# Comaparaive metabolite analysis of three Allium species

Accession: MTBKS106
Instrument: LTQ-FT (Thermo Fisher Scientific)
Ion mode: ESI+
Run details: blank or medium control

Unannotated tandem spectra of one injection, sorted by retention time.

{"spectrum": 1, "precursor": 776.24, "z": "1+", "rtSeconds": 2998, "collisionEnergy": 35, "mz_values": [248.95,267.15,281.08,296.93,341.09,355.17,371.02,428.99,444.99,503.03,518.92,740.42,757.29,759.08], "intensity_values": [8.4,14.4,70.7,9.9,21.1,26.5,31.3,45.4,34.7,49.9,16.4,100.0,8.9,10.2]}

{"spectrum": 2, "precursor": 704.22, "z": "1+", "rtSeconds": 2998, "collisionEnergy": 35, "mz_values": [281.07,341.09,341.93,355.08,357.08,373.10,429.05,430.05,431.12,444.76,446.87,668.12,685.51,686.31], "intensity_values": [15.1,18.8,16.7,19.3,24.9,18.6,25.3,22.5,72.9,25.9,58.7,35.5,70.3,100.0]}

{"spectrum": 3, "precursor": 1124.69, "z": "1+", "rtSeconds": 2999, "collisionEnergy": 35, "mz_values": [864.44,994.59,995.57,1038.67,1065.72,1066.67,1067.64,1096.77,1105.65,1106.70], "intensity_values": [2.4,4.0,7.8,4.3,46.9,100.0,5.9,3.5,7.9,26.5]}

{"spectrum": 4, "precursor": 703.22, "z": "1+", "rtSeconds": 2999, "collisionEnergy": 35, "mz_values": [355.07,356.12,370.94,372.06,428.94,430.07,444.86,445.95,503.17,567.17,666.36,667.40,684.56,685.35], "intensity_values": [23.5,48.0,74.3,34.9,100.0,68.2,69.1,78.8,23.5,28.3,52.0,95.3,54.1,84.1]}

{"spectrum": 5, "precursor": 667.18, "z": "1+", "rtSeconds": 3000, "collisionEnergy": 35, "mz_values": [311.35,341.07,355.23,428.95,500.39,554.26,575.17,610.21,621.30,631.01,639.13,648.48,649.49,650.29], "intensity_values": [37.6,29.1,16.1,61.8,20.7,16.2,29.2,20.0,17.3,16.7,16.7,73.7,100.0,19.1]}

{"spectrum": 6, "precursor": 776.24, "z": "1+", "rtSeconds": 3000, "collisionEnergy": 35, "mz_values": [281.14,341.10,355.17,370.83,428.84,502.73,646.07,702.07,739.78,740.58,747.24,757.56,758.57,759.34], "intensity_values": [75.9,38.0,46.8,59.0,54.7,73.3,24.1,47.1,76.0,100.0,24.3,89.8,47.6,38.7]}

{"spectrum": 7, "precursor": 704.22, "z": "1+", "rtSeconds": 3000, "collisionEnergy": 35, "mz_values": [343.00,355.14,357.25,372.99,429.05,430.14,431.10,444.93,445.78,446.99,667.38,668.47,686.07,686.86], "intensity_values": [35.1,34.3,24.8,36.0,62.1,53.3,94.9,62.1,31.6,41.4,62.6,100.0,58.1,33.6]}

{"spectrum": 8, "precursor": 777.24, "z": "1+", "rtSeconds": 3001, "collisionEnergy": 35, "mz_values": [267.10,281.21,341.82,428.92,444.73,503.82,523.26,702.86,719.00,740.56,741.60,758.50,759.43,760.66], "intensity_values": [10.1,17.3,11.5,17.3,20.8,17.2,12.2,16.3,10.4,18.2,18.3,100.0,50.0,13.3]}

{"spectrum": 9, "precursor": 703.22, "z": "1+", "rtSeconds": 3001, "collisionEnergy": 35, "mz_values": [267.16,341.06,355.09,356.11,370.77,372.09,428.90,429.89,444.91,445.90,666.42,667.55,684.37,685.39], "intensity_values": [17.9,17.9,25.4,25.6,29.5,30.3,44.3,52.6,37.6,61.9,24.5,78.6,28.8,100.0]}

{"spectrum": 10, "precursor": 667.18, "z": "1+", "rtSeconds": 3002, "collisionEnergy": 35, "mz_values": [311.46,325.17,327.19,341.05,414.77,429.09,500.45,574.51,610.52,621.46,631.13,648.52,649.47,650.48], "intensity_values": [20.5,15.5,13.2,22.2,13.3,38.7,34.0,29.8,27.3,17.3,43.8,100.0,88.0,22.9]}

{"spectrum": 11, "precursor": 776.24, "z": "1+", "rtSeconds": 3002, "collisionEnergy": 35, "mz_values": [265.12,267.07,281.16,297.07,341.02,355.02,371.02,428.95,445.07,502.91,518.61,739.72,740.50,757.50], "intensity_values": [11.1,9.3,70.6,10.5,26.0,22.4,22.6,45.2,29.5,53.0,11.2,14.2,100.0,13.0]}

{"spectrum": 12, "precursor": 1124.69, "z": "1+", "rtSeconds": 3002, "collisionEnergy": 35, "mz_values": [994.57,995.62,1037.65,1038.63,1065.62,1066.62,1067.63,1095.66,1096.65,1105.66,1106.68], "intensity_values": [5.5,7.1,2.8,3.8,56.7,100.0,6.5,2.6,3.2,12.0,27.1]}

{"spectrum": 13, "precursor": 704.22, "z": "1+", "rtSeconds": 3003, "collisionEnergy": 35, "mz_values": [283.33,355.20,429.00,430.91,433.20,446.86,568.14,611.63,668.55,684.80,685.61,686.43,687.44,690.91], "intensity_values": [20.8,19.8,40.5,82.9,24.0,47.3,23.4,23.5,79.4,18.3,97.2,100.0,18.0,18.6]}

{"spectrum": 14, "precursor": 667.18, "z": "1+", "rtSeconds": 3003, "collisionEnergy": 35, "mz_values": [325.30,341.19,355.09,429.03,501.36,574.42,621.12,629.37,631.32,635.50,639.23,648.50,649.43,651.05], "intensity_values": [26.5,33.6,19.2,39.6,41.1,37.0,32.7,16.8,32.6,23.7,21.7,95.4,100.0,29.6]}

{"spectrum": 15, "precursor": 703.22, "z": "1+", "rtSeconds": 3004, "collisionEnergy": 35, "mz_values": [354.99,356.12,371.21,429.29,430.01,445.09,445.95,463.46,503.02,553.46,666.70,667.65,684.51,685.38], "intensity_values": [18.9,15.5,23.8,39.8,46.2,27.3,27.3,16.6,23.0,13.6,25.7,33.7,60.8,100.0]}

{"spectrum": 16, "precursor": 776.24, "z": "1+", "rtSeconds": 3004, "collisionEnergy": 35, "mz_values": [267.02,281.11,340.83,355.21,371.21,428.95,444.92,502.82,518.78,739.59,740.54,757.53,758.48,759.43], "intensity_values": [25.4,84.3,26.7,35.1,21.2,51.2,29.6,65.3,15.3,18.9,100.0,33.0,24.4,12.7]}

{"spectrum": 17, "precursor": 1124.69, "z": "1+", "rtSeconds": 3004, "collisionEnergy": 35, "mz_values": [863.42,864.48,898.53,994.64,995.70,1038.63,1065.64,1066.60,1067.71,1095.60,1096.67,1105.67,1106.69], "intensity_values": [2.5,2.3,2.2,4.6,5.9,4.4,62.4,100.0,5.9,2.0,3.8,14.5,25.1]}

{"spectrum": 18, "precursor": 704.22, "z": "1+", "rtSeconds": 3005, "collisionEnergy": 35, "mz_values": [281.22,373.13,429.11,430.91,446.56,629.55,632.55,658.74,667.36,668.37,673.26,675.64,685.46,686.54], "intensity_values": [18.2,18.1,16.3,17.5,37.3,15.1,15.0,18.6,26.0,41.8,16.5,15.2,100.0,99.4]}

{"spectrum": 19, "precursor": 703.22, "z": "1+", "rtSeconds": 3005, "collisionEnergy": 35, "mz_values": [223.08,341.06,355.11,356.08,371.05,372.07,428.96,429.93,445.09,445.98,666.94,667.80,684.24,685.28], "intensity_values": [37.5,21.5,40.0,26.8,59.0,33.1,60.5,97.9,44.6,71.7,71.1,51.2,25.7,100.0]}

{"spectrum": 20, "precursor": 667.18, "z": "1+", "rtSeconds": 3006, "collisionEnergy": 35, "mz_values": [311.31,341.09,429.02,442.96,500.23,574.20,606.93,609.30,610.35,621.29,631.23,648.65,649.55,651.12], "intensity_values": [28.7,24.2,56.2,19.6,24.0,28.6,18.9,21.0,32.7,28.8,41.3,100.0,92.1,18.7]}

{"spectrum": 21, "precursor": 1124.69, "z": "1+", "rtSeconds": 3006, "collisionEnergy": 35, "mz_values": [864.49,994.73,995.64,1037.70,1038.63,1065.62,1066.61,1067.63,1095.72,1096.63,1105.63,1106.62], "intensity_values": [2.2,4.2,7.2,2.7,3.4,61.0,100.0,6.1,2.7,3.4,13.7,25.7]}

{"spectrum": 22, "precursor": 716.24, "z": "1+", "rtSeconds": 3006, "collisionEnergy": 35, "mz_values": [207.13,223.13,251.02,267.01,281.07,296.96,325.03,341.09,355.07,370.97,429.00,444.89,518.84,666.46], "intensity_values": [7.0,10.7,9.2,27.4,21.8,13.3,11.7,49.4,43.1,51.3,100.0,68.4,5.5,9.1]}

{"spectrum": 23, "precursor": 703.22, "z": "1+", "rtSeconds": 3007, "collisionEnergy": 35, "mz_values": [281.07,341.19,342.13,355.16,371.02,371.93,428.95,430.00,444.95,445.94,666.38,667.64,684.42,685.51], "intensity_values": [28.1,24.4,25.8,37.4,64.1,32.7,100.0,92.9,61.1,93.7,30.8,78.6,50.4,91.9]}

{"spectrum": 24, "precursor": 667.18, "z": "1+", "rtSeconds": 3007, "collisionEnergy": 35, "mz_values": [311.36,325.21,341.06,428.92,501.42,574.39,575.46,607.61,609.28,621.55,629.68,631.42,648.50,649.46], "intensity_values": [32.4,14.9,29.1,30.2,25.2,30.1,21.5,27.3,15.4,15.1,21.1,26.3,78.1,100.0]}

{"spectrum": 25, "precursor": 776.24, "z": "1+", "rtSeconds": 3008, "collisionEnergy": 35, "mz_values": [281.05,341.02,355.06,370.98,428.97,444.84,502.95,518.73,645.40,740.00,740.74,757.48,758.40,759.42], "intensity_values": [95.3,34.4,44.6,38.5,59.1,50.7,100.0,26.8,31.4,76.3,68.3,49.8,33.6,37.5]}

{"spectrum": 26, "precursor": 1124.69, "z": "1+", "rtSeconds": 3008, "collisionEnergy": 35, "mz_values": [864.49,995.60,1038.70,1065.87,1066.68,1067.60,1096.58,1105.70,1106.68], "intensity_values": [2.1,8.0,4.1,43.5,100.0,7.6,4.5,5.1,28.4]}

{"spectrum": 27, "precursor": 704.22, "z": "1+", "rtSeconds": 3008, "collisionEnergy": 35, "mz_values": [355.47,371.01,429.28,431.03,432.60,445.30,446.09,447.05,601.86,615.80,666.44,668.36,685.56,686.45], "intensity_values": [15.4,19.7,22.1,30.3,11.7,17.1,14.5,28.6,11.7,20.9,14.2,25.9,96.7,100.0]}

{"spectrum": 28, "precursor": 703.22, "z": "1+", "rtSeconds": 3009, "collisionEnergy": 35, "mz_values": [281.12,341.98,371.02,372.02,428.99,429.98,444.93,445.97,567.24,666.92,667.58,684.67,685.39,686.40], "intensity_values": [24.1,17.4,18.7,24.5,17.7,35.6,30.0,49.5,24.1,21.5,45.0,76.6,100.0,16.6]}

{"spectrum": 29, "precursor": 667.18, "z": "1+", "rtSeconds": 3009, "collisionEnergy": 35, "mz_values": [311.50,341.06,428.95,444.52,574.32,609.86,610.60,620.65,621.52,630.38,631.42,648.47,649.41,651.30], "intensity_values": [76.7,31.7,65.3,15.9,29.2,24.6,16.1,32.2,22.9,19.4,28.4,100.0,99.1,18.3]}

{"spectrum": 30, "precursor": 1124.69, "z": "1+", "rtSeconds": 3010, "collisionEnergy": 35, "mz_values": [994.58,995.66,1038.66,1065.66,1066.66,1067.71,1096.67,1105.64,1106.68], "intensity_values": [3.1,6.8,3.9,36.5,100.0,5.6,3.4,9.6,25.9]}

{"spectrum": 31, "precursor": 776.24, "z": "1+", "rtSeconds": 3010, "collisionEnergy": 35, "mz_values": [281.20,341.13,354.94,370.95,429.03,444.95,502.91,610.57,701.72,739.93,740.67,757.31,758.54,759.46], "intensity_values": [100.0,31.7,57.3,34.0,58.8,52.1,53.7,27.2,27.5,69.3,98.4,45.9,78.6,52.7]}

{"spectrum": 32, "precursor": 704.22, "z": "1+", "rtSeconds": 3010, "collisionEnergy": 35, "mz_values": [223.10,269.18,371.00,429.17,430.14,431.11,446.02,446.94,620.60,667.38,668.54,676.46,685.52,686.60], "intensity_values": [9.5,9.5,20.2,12.7,10.1,28.6,18.7,13.5,8.7,14.8,21.5,9.4,58.5,100.0]}

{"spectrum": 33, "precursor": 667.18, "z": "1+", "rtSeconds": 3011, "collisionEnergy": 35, "mz_values": [311.31,324.64,325.62,341.17,429.26,500.24,574.13,575.29,610.38,621.31,631.41,648.41,649.43,652.54], "intensity_values": [36.0,17.1,18.5,23.2,28.9,17.7,30.4,33.0,21.1,19.1,22.2,71.4,100.0,15.4]}

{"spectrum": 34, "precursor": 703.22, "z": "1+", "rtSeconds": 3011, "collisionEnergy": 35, "mz_values": [280.99,341.03,355.19,356.15,371.00,372.01,429.02,430.07,444.97,446.05,666.54,667.55,684.74,685.43], "intensity_values": [35.0,32.2,34.3,51.7,44.1,49.7,92.5,100.0,62.3,98.1,33.3,93.6,58.7,99.5]}

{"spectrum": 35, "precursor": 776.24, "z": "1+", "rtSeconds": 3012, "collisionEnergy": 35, "mz_values": [267.10,281.03,296.94,341.14,355.14,370.98,429.05,444.96,502.83,518.71,702.20,739.59,740.49,757.51], "intensity_values": [17.5,63.1,11.1,15.5,25.9,29.9,37.6,26.9,65.9,13.5,10.6,21.9,100.0,16.1]}

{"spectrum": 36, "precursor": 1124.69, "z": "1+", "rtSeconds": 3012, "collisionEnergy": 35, "mz_values": [864.48,995.68,1038.74,1065.65,1066.65,1067.65,1096.66,1105.65,1106.66], "intensity_values": [2.4,7.0,3.9,27.5,100.0,6.6,4.3,5.5,24.3]}

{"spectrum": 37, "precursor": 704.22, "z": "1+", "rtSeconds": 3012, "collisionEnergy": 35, "mz_values": [281.13,373.26,428.99,431.03,444.97,446.05,447.08,503.30,520.27,667.58,668.48,685.53,686.48,687.26], "intensity_values": [16.8,18.7,15.7,30.8,31.1,16.2,30.5,14.8,13.3,21.4,49.0,100.0,87.9,15.4]}

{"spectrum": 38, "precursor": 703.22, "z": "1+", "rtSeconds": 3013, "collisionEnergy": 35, "mz_values": [341.09,371.40,372.15,428.96,430.02,445.87,450.49,500.28,502.98,665.51,667.59,684.56,685.43,686.28], "intensity_values": [15.2,18.9,20.5,27.9,36.6,18.7,8.5,8.1,9.7,8.8,25.9,46.7,100.0,9.6]}

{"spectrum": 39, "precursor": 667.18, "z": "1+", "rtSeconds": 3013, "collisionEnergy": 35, "mz_values": [311.28,312.13,341.03,429.22,500.37,501.25,574.30,575.41,621.59,623.39,631.17,648.47,649.53,651.22], "intensity_values": [49.6,22.6,37.7,23.1,21.9,20.8,23.1,20.4,21.9,16.6,34.7,84.6,100.0,21.5]}

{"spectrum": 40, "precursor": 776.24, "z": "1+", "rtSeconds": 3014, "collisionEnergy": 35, "mz_values": [267.21,281.11,341.02,355.18,370.98,429.03,444.98,502.87,518.96,739.67,740.60,757.38,758.43,759.35], "intensity_values": [20.3,65.9,24.6,37.5,42.7,49.4,27.2,57.1,19.3,18.8,100.0,22.8,22.7,17.6]}

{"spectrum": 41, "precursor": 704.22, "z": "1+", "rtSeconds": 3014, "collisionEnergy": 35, "mz_values": [429.00,429.89,431.06,444.99,446.27,447.20,617.37,657.48,658.42,667.42,668.51,685.58,686.39,687.27], "intensity_values": [23.4,14.3,26.1,15.8,11.2,16.4,11.9,17.1,12.3,13.4,24.9,64.4,100.0,14.0]}

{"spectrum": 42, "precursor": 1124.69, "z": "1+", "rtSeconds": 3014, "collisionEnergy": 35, "mz_values": [864.56,994.59,995.62,1038.63,1065.65,1066.64,1067.67,1095.71,1096.70,1105.63,1106.68], "intensity_values": [2.1,5.4,7.8,2.9,53.5,100.0,7.2,2.4,3.6,13.9,25.7]}

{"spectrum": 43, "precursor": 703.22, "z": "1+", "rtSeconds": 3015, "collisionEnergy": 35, "mz_values": [281.05,342.16,354.99,355.97,370.97,372.04,428.97,430.04,444.93,445.90,666.49,667.63,684.74,685.63], "intensity_values": [46.4,34.2,52.5,38.1,84.0,31.0,100.0,79.3,89.1,62.3,62.6,59.8,30.4,44.2]}

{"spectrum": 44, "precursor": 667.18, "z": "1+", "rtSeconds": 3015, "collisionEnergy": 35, "mz_values": [311.30,325.30,341.05,429.04,444.89,574.35,575.43,604.05,610.46,620.94,631.35,648.59,649.44,651.82], "intensity_values": [46.8,28.3,54.6,49.7,19.1,36.7,16.8,21.5,28.3,26.1,30.5,97.1,100.0,17.2]}

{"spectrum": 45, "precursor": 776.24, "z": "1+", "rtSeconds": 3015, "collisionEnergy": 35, "mz_values": [267.05,281.20,297.03,325.12,341.08,355.08,371.01,429.03,445.00,502.88,518.67,739.81,740.68,757.67], "intensity_values": [27.2,100.0,16.0,9.0,31.5,45.1,37.5,49.0,46.3,87.1,14.2,29.4,96.8,15.7]}

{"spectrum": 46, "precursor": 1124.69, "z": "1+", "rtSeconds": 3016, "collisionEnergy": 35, "mz_values": [899.67,994.73,995.65,1038.69,1065.75,1066.65,1067.65,1096.64,1105.75,1106.69], "intensity_values": [2.1,2.7,5.7,3.1,38.0,100.0,6.8,4.1,8.5,24.4]}

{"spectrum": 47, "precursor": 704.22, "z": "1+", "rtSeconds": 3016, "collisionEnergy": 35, "mz_values": [283.24,357.12,372.99,429.83,431.04,646.38,657.87,665.08,667.42,668.53,685.74,686.51,687.42,695.43], "intensity_values": [11.1,8.5,7.9,17.6,38.4,7.9,8.2,8.0,18.1,29.6,71.8,100.0,9.3,7.9]}

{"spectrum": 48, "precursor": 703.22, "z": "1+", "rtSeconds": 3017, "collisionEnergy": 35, "mz_values": [207.15,355.10,355.98,370.97,430.05,445.02,445.98,503.21,666.18,667.34,671.51,684.51,685.33,686.39], "intensity_values": [7.4,8.0,10.3,11.0,23.9,10.8,23.1,11.9,10.5,24.9,9.1,42.4,100.0,13.2]}

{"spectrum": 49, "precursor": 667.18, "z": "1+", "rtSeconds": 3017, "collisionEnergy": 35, "mz_values": [311.33,325.02,341.19,415.23,428.87,518.83,574.49,575.36,607.55,621.22,631.44,648.39,649.44,651.20], "intensity_values": [55.4,27.4,22.4,17.3,39.1,17.3,17.0,21.7,21.6,24.0,32.3,100.0,87.4,34.5]}

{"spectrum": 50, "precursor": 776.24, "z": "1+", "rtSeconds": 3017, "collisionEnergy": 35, "mz_values": [267.09,281.15,325.01,341.13,355.04,370.97,429.05,445.00,502.94,518.94,701.92,739.83,740.64,757.57], "intensity_values": [24.8,93.4,17.6,20.8,32.5,56.4,42.4,53.4,78.5,25.0,22.5,34.7,100.0,30.2]}

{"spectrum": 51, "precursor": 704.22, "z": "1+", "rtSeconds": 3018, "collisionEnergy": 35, "mz_values": [280.98,341.06,357.16,371.01,372.92,429.15,430.13,431.11,444.92,447.02,667.65,668.59,685.48,686.42], "intensity_values": [25.7,25.8,34.8,40.7,48.6,52.7,52.7,73.7,43.8,100.0,53.1,86.1,69.4,79.4]}

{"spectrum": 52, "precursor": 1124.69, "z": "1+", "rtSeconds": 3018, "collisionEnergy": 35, "mz_values": [994.61,995.62,1038.67,1065.64,1066.64,1067.62,1096.69,1105.66,1106.67,1107.79], "intensity_values": [4.5,8.1,4.1,46.2,100.0,8.1,3.8,8.8,21.9,2.0]}

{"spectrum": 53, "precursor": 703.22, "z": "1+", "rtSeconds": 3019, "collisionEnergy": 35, "mz_values": [281.11,341.00,342.09,355.02,371.04,372.08,428.99,430.07,444.89,445.94,666.60,667.58,684.47,685.43], "intensity_values": [24.3,29.4,35.6,30.8,44.2,45.2,93.1,70.3,61.8,100.0,74.6,63.2,30.8,43.2]}

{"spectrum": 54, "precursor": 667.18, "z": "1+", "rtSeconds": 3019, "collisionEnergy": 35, "mz_values": [311.37,324.77,341.03,428.84,442.81,574.55,609.75,610.57,621.32,631.35,648.49,649.49,650.58,657.90], "intensity_values": [39.8,13.7,26.9,28.5,14.7,24.3,18.0,18.5,18.9,23.1,81.6,100.0,20.0,13.7]}

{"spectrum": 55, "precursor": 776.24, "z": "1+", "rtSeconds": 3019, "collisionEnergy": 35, "mz_values": [281.15,341.17,371.05,429.08,445.16,502.99,621.32,702.60,729.57,739.85,740.81,757.55,758.65,759.37], "intensity_values": [83.1,35.3,79.9,36.8,18.6,100.0,23.9,49.0,30.2,82.9,62.9,68.8,78.9,41.6]}

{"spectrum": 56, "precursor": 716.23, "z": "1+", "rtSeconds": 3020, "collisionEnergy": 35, "mz_values": [207.06,223.04,251.10,267.10,281.08,297.09,324.99,341.01,355.03,370.94,429.02,445.00,518.77,666.53], "intensity_values": [7.5,9.9,8.9,24.4,24.9,11.4,12.7,47.9,45.1,57.1,100.0,55.5,5.6,5.8]}

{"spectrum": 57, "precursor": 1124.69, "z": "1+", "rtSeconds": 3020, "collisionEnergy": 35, "mz_values": [994.62,995.62,1037.77,1038.66,1065.65,1066.63,1067.66,1096.61,1105.64,1106.63], "intensity_values": [4.6,7.8,2.0,3.8,52.9,100.0,7.6,4.1,11.2,23.8]}

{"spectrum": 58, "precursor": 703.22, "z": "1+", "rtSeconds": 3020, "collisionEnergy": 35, "mz_values": [296.97,341.96,355.44,370.99,371.96,403.00,429.12,430.13,444.91,445.88,503.10,667.44,685.09,686.36], "intensity_values": [6.7,5.4,6.1,11.2,8.3,5.9,14.1,24.2,10.8,8.7,14.6,21.8,100.0,16.7]}

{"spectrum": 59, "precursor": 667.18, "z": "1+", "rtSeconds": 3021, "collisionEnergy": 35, "mz_values": [310.64,311.26,325.38,341.07,428.93,574.43,607.35,610.34,620.95,631.44,638.21,648.57,649.52,650.43], "intensity_values": [14.5,23.1,15.3,21.2,41.5,15.9,18.0,15.6,15.3,17.0,14.5,100.0,53.0,31.7]}

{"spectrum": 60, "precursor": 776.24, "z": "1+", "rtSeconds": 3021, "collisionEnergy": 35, "mz_values": [281.09,297.02,340.90,370.89,429.07,444.95,502.94,553.80,701.40,702.30,739.79,740.58,757.54,758.62], "intensity_values": [100.0,24.7,39.7,25.7,63.1,36.4,92.2,21.9,38.8,28.8,53.4,73.0,67.9,93.2]}

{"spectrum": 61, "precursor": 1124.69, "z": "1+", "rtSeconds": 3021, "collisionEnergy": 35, "mz_values": [863.51,994.64,995.58,1038.75,1065.59,1066.64,1067.79,1095.56,1096.67,1105.63,1106.63,1107.77], "intensity_values": [2.2,3.9,7.4,4.1,54.7,100.0,6.8,2.2,3.8,10.9,24.0,2.1]}

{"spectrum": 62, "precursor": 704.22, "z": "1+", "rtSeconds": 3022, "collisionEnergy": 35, "mz_values": [341.24,343.10,357.20,428.91,430.84,447.06,464.44,559.53,577.92,590.46,668.43,685.57,686.44,687.30], "intensity_values": [8.5,6.3,5.1,9.5,6.6,10.7,8.1,5.7,6.9,7.1,11.9,32.1,100.0,5.8]}

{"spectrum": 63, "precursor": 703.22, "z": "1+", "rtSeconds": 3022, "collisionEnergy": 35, "mz_values": [341.20,356.21,371.13,372.06,429.10,430.13,445.06,446.02,503.29,666.34,667.69,684.63,685.28,686.21], "intensity_values": [12.7,10.7,11.9,9.4,18.8,38.0,13.2,16.8,19.4,10.1,26.1,18.7,100.0,22.7]}

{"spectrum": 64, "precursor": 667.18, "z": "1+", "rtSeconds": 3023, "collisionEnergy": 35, "mz_values": [311.50,324.86,341.09,429.13,500.49,574.41,575.34,610.26,620.35,621.30,631.38,648.44,649.43,651.32], "intensity_values": [57.8,23.8,46.3,25.2,31.9,42.4,32.3,38.5,23.5,33.0,31.5,82.1,100.0,22.3]}

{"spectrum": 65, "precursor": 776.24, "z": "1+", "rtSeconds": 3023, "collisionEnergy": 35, "mz_values": [267.08,281.13,340.97,355.14,371.06,429.06,444.97,502.82,645.54,739.99,740.70,757.40,758.43,759.54], "intensity_values": [26.6,100.0,39.1,36.8,41.3,46.2,34.2,98.9,27.2,61.8,80.0,97.2,75.6,45.3]}

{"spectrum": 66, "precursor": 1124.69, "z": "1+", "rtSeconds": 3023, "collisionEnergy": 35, "mz_values": [864.61,994.57,995.61,1038.64,1065.62,1066.62,1067.68,1096.69,1105.63,1106.65], "intensity_values": [2.4,4.7,7.8,3.7,53.5,100.0,5.5,3.3,11.5,27.0]}

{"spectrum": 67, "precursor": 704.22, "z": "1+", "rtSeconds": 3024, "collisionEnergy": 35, "mz_values": [309.14,316.37,373.02,431.17,436.38,447.03,464.22,504.38,508.80,643.57,668.45,685.71,686.41,687.31], "intensity_values": [10.1,10.0,11.0,12.8,11.3,14.5,10.9,10.3,10.1,10.2,19.8,53.4,100.0,20.0]}

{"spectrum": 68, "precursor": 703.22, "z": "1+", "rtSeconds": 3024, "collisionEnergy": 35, "mz_values": [314.83,356.11,371.14,372.04,429.12,430.15,445.05,445.91,503.16,666.60,667.45,684.62,685.37,686.09], "intensity_values": [9.2,6.4,7.1,8.3,9.7,17.9,9.4,17.7,15.4,6.7,22.2,40.7,100.0,12.0]}

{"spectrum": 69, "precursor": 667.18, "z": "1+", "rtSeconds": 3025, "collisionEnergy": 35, "mz_values": [311.46,325.16,341.09,429.01,500.41,501.38,574.35,575.29,609.71,621.24,630.61,631.54,648.50,649.43], "intensity_values": [47.0,30.8,23.4,26.8,22.2,18.6,43.0,18.6,28.7,24.0,21.5,36.3,97.9,100.0]}

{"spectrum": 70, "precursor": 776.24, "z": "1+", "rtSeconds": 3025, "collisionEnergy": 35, "mz_values": [267.03,281.11,341.06,355.11,370.89,429.08,444.90,502.95,518.95,701.99,739.49,740.49,757.56,758.86], "intensity_values": [13.5,61.8,25.8,30.3,32.7,36.4,18.6,44.4,14.3,15.6,12.5,100.0,22.9,28.4]}

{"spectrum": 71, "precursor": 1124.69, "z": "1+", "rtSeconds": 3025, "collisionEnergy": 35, "mz_values": [863.48,864.52,994.58,995.58,1037.68,1038.72,1065.71,1066.64,1067.65,1095.67,1096.75,1105.63,1106.67,1107.66], "intensity_values": [2.3,2.1,5.1,8.0,2.3,4.1,63.7,100.0,8.0,2.4,4.0,16.1,27.5,2.3]}

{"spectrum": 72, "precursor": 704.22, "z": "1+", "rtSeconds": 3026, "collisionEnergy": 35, "mz_values": [355.10,373.05,391.92,420.57,430.11,431.18,446.36,447.09,502.18,643.55,668.34,685.65,686.39,687.27], "intensity_values": [12.1,13.4,15.2,12.6,10.4,31.3,19.8,14.2,10.4,17.0,30.3,94.7,100.0,28.6]}

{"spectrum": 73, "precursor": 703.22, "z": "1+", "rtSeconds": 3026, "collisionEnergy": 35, "mz_values": [265.13,267.02,371.01,372.08,429.05,430.13,445.00,445.91,503.21,666.60,667.50,684.47,685.35,686.48], "intensity_values": [7.9,6.3,8.6,6.6,13.9,16.7,5.4,10.7,12.4,5.6,10.9,18.6,100.0,14.0]}

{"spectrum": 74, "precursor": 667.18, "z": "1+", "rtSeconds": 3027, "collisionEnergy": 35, "mz_values": [311.43,325.46,341.05,429.16,498.48,501.35,574.35,610.41,620.52,630.73,631.39,635.65,648.53,649.52], "intensity_values": [48.3,13.8,21.0,22.3,19.6,14.4,47.9,13.4,18.5,14.2,17.9,13.9,71.0,100.0]}

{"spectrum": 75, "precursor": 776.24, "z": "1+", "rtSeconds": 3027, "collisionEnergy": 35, "mz_values": [265.03,267.12,281.09,341.11,355.09,370.98,429.06,444.97,502.78,518.86,739.55,740.45,757.50,759.42], "intensity_values": [8.5,11.6,80.2,23.1,32.8,33.6,44.8,33.9,66.4,9.3,14.6,100.0,15.4,10.2]}

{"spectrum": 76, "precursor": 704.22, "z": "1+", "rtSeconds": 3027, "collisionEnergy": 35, "mz_values": [357.13,372.21,429.01,430.15,431.09,444.65,446.04,447.03,657.48,659.26,668.37,685.98,686.64,687.43], "intensity_values": [11.6,11.3,14.0,9.2,27.6,13.6,9.0,30.7,8.6,10.9,31.6,100.0,36.6,12.0]}

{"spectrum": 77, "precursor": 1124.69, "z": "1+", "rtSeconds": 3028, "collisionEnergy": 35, "mz_values": [863.56,994.66,995.68,1037.71,1038.67,1065.61,1066.60,1067.58,1095.69,1096.66,1105.67,1106.65], "intensity_values": [2.7,5.3,6.8,2.3,3.3,60.2,100.0,7.4,2.7,3.7,13.3,25.4]}

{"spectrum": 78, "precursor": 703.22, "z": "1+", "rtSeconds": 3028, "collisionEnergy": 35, "mz_values": [222.95,342.05,370.97,428.98,430.08,445.02,446.05,503.07,666.34,666.96,667.71,684.67,685.34,686.36], "intensity_values": [20.5,16.4,23.1,19.9,48.6,36.7,38.5,27.9,16.0,18.0,50.7,61.0,100.0,26.8]}

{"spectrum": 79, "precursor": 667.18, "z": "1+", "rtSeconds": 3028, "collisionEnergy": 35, "mz_values": [262.94,311.49,325.01,341.11,429.04,500.36,553.88,574.01,607.06,621.56,631.29,648.54,649.50,650.64], "intensity_values": [23.2,71.1,38.9,55.5,52.0,30.9,30.6,38.1,25.7,37.8,33.2,100.0,86.6,46.6]}

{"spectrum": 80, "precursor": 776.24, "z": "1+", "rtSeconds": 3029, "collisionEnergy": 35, "mz_values": [251.10,281.17,341.09,355.06,371.04,428.90,444.96,502.91,702.06,739.58,740.45,757.50,758.72,759.55], "intensity_values": [15.6,90.9,33.6,33.5,47.7,50.5,35.9,65.3,22.8,29.3,100.0,48.4,48.8,19.0]}

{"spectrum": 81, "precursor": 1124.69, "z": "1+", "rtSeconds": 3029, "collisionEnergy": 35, "mz_values": [863.41,864.50,994.56,995.67,1038.65,1065.81,1066.68,1067.69,1095.68,1096.70,1105.66,1106.65,1107.67], "intensity_values": [2.5,3.0,4.2,6.7,4.8,64.2,100.0,6.2,2.2,3.6,11.6,27.0,2.3]}

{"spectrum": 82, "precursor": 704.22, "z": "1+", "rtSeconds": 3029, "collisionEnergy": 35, "mz_values": [343.03,355.32,357.21,371.08,428.94,430.13,431.13,446.09,447.06,667.61,668.36,668.99,685.45,686.32], "intensity_values": [17.2,19.5,26.0,27.1,22.9,16.3,50.0,17.1,49.9,19.4,37.1,14.2,74.9,100.0]}

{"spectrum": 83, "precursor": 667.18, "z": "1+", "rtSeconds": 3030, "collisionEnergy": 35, "mz_values": [311.38,312.47,324.99,429.01,501.36,574.30,610.22,620.46,621.39,631.28,635.58,648.44,649.39,650.25], "intensity_values": [51.2,18.0,32.6,27.1,23.3,55.1,21.0,19.8,23.9,29.3,24.6,99.3,100.0,19.6]}

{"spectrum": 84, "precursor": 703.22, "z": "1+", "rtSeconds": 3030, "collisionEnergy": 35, "mz_values": [315.12,341.03,356.13,371.32,372.15,428.94,429.88,445.01,446.07,503.19,667.68,684.57,685.38,686.53], "intensity_values": [7.1,15.8,7.7,10.6,12.5,14.0,23.0,9.3,25.7,16.3,35.0,43.5,100.0,12.3]}

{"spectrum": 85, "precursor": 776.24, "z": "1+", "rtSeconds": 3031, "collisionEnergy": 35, "mz_values": [265.05,267.17,281.09,341.04,355.15,370.96,429.12,444.90,502.99,518.85,739.39,740.50,757.65,759.20], "intensity_values": [16.5,27.2,100.0,41.3,35.3,56.7,54.7,38.0,67.0,19.3,20.3,93.5,18.0,18.8]}

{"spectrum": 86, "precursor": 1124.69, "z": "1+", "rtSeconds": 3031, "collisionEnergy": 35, "mz_values": [994.58,995.64,1038.64,1065.65,1066.63,1067.69,1096.75,1105.64,1106.69], "intensity_values": [2.3,7.7,3.4,30.8,100.0,5.8,3.3,6.1,24.2]}

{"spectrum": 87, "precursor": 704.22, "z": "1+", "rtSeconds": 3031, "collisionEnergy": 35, "mz_values": [341.32,355.17,371.01,372.98,429.05,429.91,431.10,444.98,446.00,447.07,667.44,668.64,685.53,686.37], "intensity_values": [22.8,20.6,35.9,29.5,22.6,30.1,80.0,31.9,21.7,29.2,21.1,63.3,77.2,100.0]}

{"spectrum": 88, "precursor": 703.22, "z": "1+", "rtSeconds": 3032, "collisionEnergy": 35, "mz_values": [223.10,355.21,371.02,372.07,429.07,430.11,444.89,445.95,502.99,666.62,667.41,684.51,685.35,686.41], "intensity_values": [6.9,6.8,15.7,6.7,15.0,22.5,9.8,19.9,12.9,7.5,21.5,22.9,100.0,9.5]}

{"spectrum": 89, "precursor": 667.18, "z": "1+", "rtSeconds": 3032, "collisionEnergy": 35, "mz_values": [311.29,341.11,426.34,429.02,445.00,500.05,554.07,574.31,575.28,609.96,620.29,621.17,648.43,649.48], "intensity_values": [38.9,50.8,21.0,30.4,20.1,34.5,19.8,24.7,24.2,21.9,30.3,20.2,100.0,93.0]}

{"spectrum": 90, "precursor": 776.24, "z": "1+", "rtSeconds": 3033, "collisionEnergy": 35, "mz_values": [267.10,281.08,325.20,340.97,355.10,370.91,429.09,444.98,502.98,701.97,739.41,740.46,757.46,758.45], "intensity_values": [13.8,83.9,16.7,16.8,32.7,33.1,48.7,30.9,42.3,17.3,19.8,100.0,38.3,37.0]}

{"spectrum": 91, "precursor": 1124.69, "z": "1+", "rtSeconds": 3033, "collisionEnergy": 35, "mz_values": [994.75,995.60,1038.65,1065.75,1066.63,1067.69,1096.72,1105.76,1106.67,1107.72], "intensity_values": [3.4,7.3,4.3,40.4,100.0,8.2,2.6,8.1,23.1,2.0]}
